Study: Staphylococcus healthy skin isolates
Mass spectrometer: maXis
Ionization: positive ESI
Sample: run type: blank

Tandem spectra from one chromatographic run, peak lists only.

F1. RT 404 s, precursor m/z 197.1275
intense, over 30%: 197.125
moderate, 5 to 30%: 169.126
faint, up to 5%: 181.106

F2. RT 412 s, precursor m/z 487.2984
intense, over 30%: 431.236 319.109 375.166 263.044 376.170
moderate, 5 to 30%: 431.186 264.054 322.224 261.033 432.227 97.064 329.186 393.157 369.066 375.110 402.882 427.288 308.010 460.184 394.211 449.243 376.079

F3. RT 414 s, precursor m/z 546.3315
intense, over 30%: 487.296 375.173 263.045
moderate, 5 to 30%: 431.239 488.292 319.091 376.173 264.048 432.220 320.112 487.160 350.936 375.111 488.114 377.178 487.211 367.001 299.138 543.373 488.232
faint, up to 5%: 138.907 431.160

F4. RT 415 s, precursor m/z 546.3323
intense, over 30%: 487.298 375.166 431.232 488.307 263.040 319.100
moderate, 5 to 30%: 376.170 432.227 487.224 264.053 376.045 377.184 327.013 431.193 489.281 189.031 487.133 455.116 280.737
faint, up to 5%: 351.032 488.168 437.737

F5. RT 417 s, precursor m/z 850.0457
intense, over 30%: 807.994 850.055
moderate, 5 to 30%: 808.979 807.931 810.020 409.940 301.094 105.071 808.671 221.945 675.976 317.910 279.951 299.926 563.973 604.021 678.959 243.935 431.932 412.915 451.890 348.967

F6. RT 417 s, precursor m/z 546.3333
intense, over 30%: 487.296 375.170 488.293
moderate, 5 to 30%: 376.180 431.230 319.112 221.137 424.897 488.259 205.039 473.257 489.192 197.081 489.328 263.049 498.033 263.039 353.243 176.065 432.235 489.289 505.018

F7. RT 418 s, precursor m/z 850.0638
intense, over 30%: 807.995 675.982
moderate, 5 to 30%: 808.985 319.929 431.953 557.024 225.932 299.923 807.870 456.718 248.912 368.963 816.144 341.932 656.000 175.984 554.036 677.000 429.944 810.019 373.176 431.897

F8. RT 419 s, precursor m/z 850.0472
intense, over 30%: 807.997 850.042
moderate, 5 to 30%: 809.008 267.024 175.963 317.936 675.970 319.930 563.967 370.984 473.771 299.918 808.968 544.967 584.720 359.947 543.958 451.956 236.960 256.818 361.265 434.846

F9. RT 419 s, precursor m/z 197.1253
intense, over 30%: 197.127
moderate, 5 to 30%: 98.063 169.104 169.985 96.046 169.138
faint, up to 5%: 180.169 154.975 154.997

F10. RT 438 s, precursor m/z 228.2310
intense, over 30%: 228.229
moderate, 5 to 30%: 106.067 113.093 111.122

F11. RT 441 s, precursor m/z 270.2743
intense, over 30%: 270.275
moderate, 5 to 30%: 229.217 207.184 80.940 128.113

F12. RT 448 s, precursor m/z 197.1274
intense, over 30%: 169.133 91.041 98.050 192.979

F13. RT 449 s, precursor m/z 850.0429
intense, over 30%: 807.995 809.011
moderate, 5 to 30%: 543.963 675.959 411.936 227.914 299.899 442.004 314.934 360.903 521.214 523.955 454.942 246.908 226.997 693.988 256.940 319.914 635.961 807.746 241.947 807.634

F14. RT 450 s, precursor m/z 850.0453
intense, over 30%: 808.002 850.039 675.973
moderate, 5 to 30%: 809.006 808.960 807.900 246.923 320.915 388.942 248.916 440.008 236.961 391.953 300.926 334.794 342.963 359.939 415.989 583.873 658.973 339.928 314.777

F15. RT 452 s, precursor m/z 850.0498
intense, over 30%: 808.001 850.048 809.014
moderate, 5 to 30%: 655.943 675.989 236.962 211.141 810.028 291.001 847.941 319.935 563.972 391.909 253.995 347.170 409.932 372.159 385.167 249.888 676.980 807.898 431.939

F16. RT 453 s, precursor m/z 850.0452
intense, over 30%: 807.998 850.046 808.990 808.918
moderate, 5 to 30%: 230.887 655.970 319.942 267.915 229.147 270.909 432.922 563.963 695.984 807.888 247.931 396.929 456.924 500.928 675.915 80.899 367.270 211.144

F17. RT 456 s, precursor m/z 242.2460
intense, over 30%: 242.249
moderate, 5 to 30%: 189.159

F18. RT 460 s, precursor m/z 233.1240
intense, over 30%: 233.122
moderate, 5 to 30%: 233.392

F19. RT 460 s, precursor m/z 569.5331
intense, over 30%: 569.530
moderate, 5 to 30%: 242.242 554.500 317.244 299.245 317.187 353.271 567.415
faint, up to 5%: 394.362 567.278 567.450 225.253 439.835 564.198 217.942 509.295

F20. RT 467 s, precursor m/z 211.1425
intense, over 30%: 211.141
moderate, 5 to 30%: 98.048 140.045 154.073 149.047

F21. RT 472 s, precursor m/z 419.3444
intense, over 30%: 341.304 359.312
moderate, 5 to 30%: 267.264 342.310 360.320 341.260 268.231 265.082 137.135 123.117 382.178 403.123 287.252 99.122 268.261 109.094
faint, up to 5%: 361.157 400.318 359.736 361.422 285.282

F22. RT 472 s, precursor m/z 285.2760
intense, over 30%: 111.083 249.091

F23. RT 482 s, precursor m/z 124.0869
intense, over 30%: 124.086
moderate, 5 to 30%: 124.057
faint, up to 5%: 123.922 124.150

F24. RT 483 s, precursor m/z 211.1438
intense, over 30%: 211.148
moderate, 5 to 30%: 183.144 155.121

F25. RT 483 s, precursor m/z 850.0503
intense, over 30%: 807.991 850.039 809.021
moderate, 5 to 30%: 809.997 209.906 808.968 281.845 431.937 246.919 675.926 655.981 234.969 269.911 284.813 291.935 656.988 383.066 472.972 403.935 328.945 451.921 541.955

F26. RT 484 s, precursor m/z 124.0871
intense, over 30%: 124.086
moderate, 5 to 30%: 124.032 124.183 124.345

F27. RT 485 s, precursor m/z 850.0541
intense, over 30%: 808.011
moderate, 5 to 30%: 563.963 359.953 675.977 319.943 543.940 451.953 175.975 551.973 525.594 564.902 226.904 274.104 639.042 277.135 357.959 256.949 656.015 583.975 607.981 235.972 787.992

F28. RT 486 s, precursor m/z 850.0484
intense, over 30%: 807.994
moderate, 5 to 30%: 850.045 809.006 436.929 236.969 650.679 248.898 285.000 319.933 354.289 655.955 676.002 391.937 227.923 235.978 480.284 543.885 379.023 807.857 233.081 246.810 732.382

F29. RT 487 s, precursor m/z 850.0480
intense, over 30%: 808.005 850.037 807.958
moderate, 5 to 30%: 655.968 359.936 543.892 297.943 809.944 676.020 256.959 452.940 808.973 471.973 807.904 215.968 227.927 453.950 297.914 539.324 434.932 334.974 807.876

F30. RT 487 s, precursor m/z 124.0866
intense, over 30%: 124.087
moderate, 5 to 30%: 124.033 123.090
faint, up to 5%: 124.050

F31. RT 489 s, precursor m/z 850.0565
intense, over 30%: 808.003
moderate, 5 to 30%: 299.932 563.951 675.985 306.826 295.942 645.876 809.020 522.195 245.936 290.910 301.173 541.958 386.953 807.927 250.905 523.955 592.020 363.932 697.015 407.939 693.992

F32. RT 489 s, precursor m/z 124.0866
intense, over 30%: 124.084
moderate, 5 to 30%: 124.055 124.116 123.952

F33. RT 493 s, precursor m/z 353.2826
intense, over 30%: 190.171 239.180 351.053 351.224 331.291

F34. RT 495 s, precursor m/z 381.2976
intense, over 30%: 381.297
moderate, 5 to 30%: 97.065 221.073
faint, up to 5%: 237.826

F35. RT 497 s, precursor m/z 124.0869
intense, over 30%: 124.086
moderate, 5 to 30%: 82.349

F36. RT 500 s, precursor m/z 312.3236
intense, over 30%: 169.087 251.032 211.206 266.296 253.143 179.189

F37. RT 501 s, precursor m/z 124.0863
intense, over 30%: 124.086
moderate, 5 to 30%: 106.074

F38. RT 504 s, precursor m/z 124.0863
intense, over 30%: 124.085
moderate, 5 to 30%: 115.962

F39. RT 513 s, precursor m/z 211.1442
intense, over 30%: 211.141
moderate, 5 to 30%: 193.122 139.139 86.097 114.092 153.061
faint, up to 5%: 169.041

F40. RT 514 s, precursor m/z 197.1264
intense, over 30%: 197.127
moderate, 5 to 30%: 197.197 197.089

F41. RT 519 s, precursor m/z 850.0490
intense, over 30%: 808.003 850.037
moderate, 5 to 30%: 675.964 808.994 299.931 543.962 431.929 245.932 428.974 349.976 357.956 342.917 252.166 190.114 320.902 808.919 525.690 562.998 655.991 676.012 693.989 452.925

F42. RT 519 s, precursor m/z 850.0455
intense, over 30%: 807.989 850.051 675.979
moderate, 5 to 30%: 808.991 236.961 299.922 227.923 411.944 544.931 268.011 355.034 237.948 543.968 583.958 245.960 349.987 809.998 471.962 523.986 388.976 209.089 808.902

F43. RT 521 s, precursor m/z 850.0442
intense, over 30%: 808.000 850.035 809.003
moderate, 5 to 30%: 245.932 675.972 583.892 543.968 299.947 319.935 246.936 389.955 807.808 299.914 222.973 460.916 237.127 685.449 831.347 155.988 411.817 457.280 411.985

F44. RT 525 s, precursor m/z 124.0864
intense, over 30%: 124.086
moderate, 5 to 30%: 123.093
faint, up to 5%: 124.023

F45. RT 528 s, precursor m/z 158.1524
intense, over 30%: 158.156
moderate, 5 to 30%: 103.085

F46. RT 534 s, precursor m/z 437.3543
intense, over 30%: 437.354
moderate, 5 to 30%: 138.139 269.098 267.102 298.863 382.708 379.118 301.100 318.080

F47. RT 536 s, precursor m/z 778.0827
intense, over 30%: 693.996
moderate, 5 to 30%: 778.094 693.906 131.030 243.940 694.988 470.936 561.965 162.908 581.980 739.054 239.098 297.924 233.979 544.570 480.031 736.001 277.033 607.252 457.979 323.862 228.919

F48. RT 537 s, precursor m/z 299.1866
intense, over 30%: 219.079 111.041 271.135 284.168 234.979 254.180
moderate, 5 to 30%: 193.118

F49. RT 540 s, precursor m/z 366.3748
intense, over 30%: 349.378 107.080 111.083 156.135 296.300 224.143 268.258 271.861
moderate, 5 to 30%: 331.317

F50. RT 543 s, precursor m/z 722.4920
intense, over 30%: 663.457 551.337 439.203 664.461
moderate, 5 to 30%: 495.267 383.137 607.382 327.077 685.438 552.324 496.270 440.205 665.459 609.399 251.047 553.310 608.404
faint, up to 5%: 384.143 123.114 178.086 496.121 495.163

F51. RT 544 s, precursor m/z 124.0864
intense, over 30%: 124.086
moderate, 5 to 30%: 124.158 123.964

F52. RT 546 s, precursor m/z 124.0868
intense, over 30%: 124.086
moderate, 5 to 30%: 124.057

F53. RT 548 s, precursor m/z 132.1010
intense, over 30%: 132.104 86.099
moderate, 5 to 30%: 103.054 121.968 87.876

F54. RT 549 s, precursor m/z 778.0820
intense, over 30%: 693.981 736.050 778.090
moderate, 5 to 30%: 228.909 695.007 429.950 445.128 117.060 297.932 371.110 417.270 693.849 275.002 317.929 352.000 299.065 190.904 448.110 693.927 606.839 387.962 607.371

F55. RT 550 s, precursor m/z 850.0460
intense, over 30%: 808.002 850.043
moderate, 5 to 30%: 809.007 451.960 319.928 563.963 315.925 228.917 245.941 359.944 237.120 675.959 187.097 197.156 807.825 695.984 543.978 227.929 655.961 547.011 155.983 522.965

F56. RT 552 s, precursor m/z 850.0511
intense, over 30%: 808.000
moderate, 5 to 30%: 807.909 808.997 371.102 675.986 563.960 355.075 543.965 359.030 695.889 655.976 175.117 543.944 256.975 372.098 447.020
faint, up to 5%: 381.953 347.971 358.986 406.924 319.213 583.970

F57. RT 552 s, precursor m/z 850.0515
intense, over 30%: 807.994 850.048
moderate, 5 to 30%: 809.021 675.984 445.120 299.064 236.965 807.887 451.959 355.068 655.980 391.933 810.015 543.961 563.949 287.969 446.105 191.887 223.057 504.121 391.913 245.948

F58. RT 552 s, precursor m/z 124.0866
intense, over 30%: 124.087
moderate, 5 to 30%: 123.095

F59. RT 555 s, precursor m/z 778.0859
intense, over 30%: 693.994 736.035
moderate, 5 to 30%: 288.006 299.052 561.984 373.111 439.988 317.933 737.048 390.113 246.890 282.049 134.074 479.969 694.977 735.977 291.022 340.189 248.919 390.945 735.902 776.539

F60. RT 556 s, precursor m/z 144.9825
intense, over 30%: 121.966 144.980
moderate, 5 to 30%: 126.056 121.945

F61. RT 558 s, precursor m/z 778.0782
intense, over 30%: 693.989
moderate, 5 to 30%: 778.083 337.943 389.401 736.048 693.904 694.980 243.925 677.002 241.034 176.062 246.910 248.917 315.943 282.065 271.911 382.939 163.926 285.003 239.092 280.164 441.226

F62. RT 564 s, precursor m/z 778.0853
intense, over 30%: 693.991 736.034 561.990
moderate, 5 to 30%: 561.953 243.936 737.067 256.947 371.073 256.260 196.064 224.958 372.028 245.937 267.013 320.921 158.047 242.113 713.713 694.992 317.921 219.094 582.003

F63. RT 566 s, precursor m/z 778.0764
intense, over 30%: 693.982
moderate, 5 to 30%: 175.124 737.024 401.066 696.001 736.959 446.966 694.971 251.179 267.053 244.853 449.956 736.046 488.853 521.976 583.004 695.143 717.067 225.919 233.086 579.990 717.290
